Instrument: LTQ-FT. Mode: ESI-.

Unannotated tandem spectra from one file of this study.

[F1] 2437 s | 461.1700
mass: 327.242, 328.192, 329.166, 331.212, 343.248, 371.347, 401.256, 415.232
rel. int.: 6.72, 47.39, 100.00, 5.76, 5.67, 4.23, 4.32, 11.83

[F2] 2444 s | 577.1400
mass: 287.198, 289.129, 299.149, 407.248, 425.213, 451.321, 559.265
rel. int.: 11.61, 17.04, 4.20, 47.95, 100.00, 25.17, 9.51

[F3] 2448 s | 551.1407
mass: 314.149, 329.171, 347.274, 371.247, 397.177, 533.271
rel. int.: 7.29, 100.00, 4.63, 16.21, 82.23, 8.51

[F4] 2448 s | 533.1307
mass: 314.235, 327.255, 328.143, 329.159, 331.162, 341.245, 343.156, 371.153, 383.305, 473.299, 491.267
rel. int.: 4.09, 11.03, 71.58, 100.00, 14.75, 5.77, 10.85, 6.66, 7.55, 13.50, 16.83

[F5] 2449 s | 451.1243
mass: 153.079, 297.135
rel. int.: 4.12, 100.00

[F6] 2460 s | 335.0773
mass: 135.083, 178.993
rel. int.: 20.17, 100.00

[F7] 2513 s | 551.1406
mass: 193.008, 329.225, 347.129, 371.284, 397.160
rel. int.: 5.99, 55.37, 100.00, 4.99, 67.38

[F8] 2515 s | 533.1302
mass: 329.114
rel. int.: 100.00

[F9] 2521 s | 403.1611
mass: 179.057, 223.134, 241.232, 359.253
rel. int.: 28.76, 100.00, 18.95, 6.87

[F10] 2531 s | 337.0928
mass: 163.082, 191.043
rel. int.: 4.39, 100.00

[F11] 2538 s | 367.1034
mass: 191.046, 193.093
rel. int.: 100.00, 6.16

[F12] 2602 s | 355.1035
mass: 193.046
rel. int.: 100.00
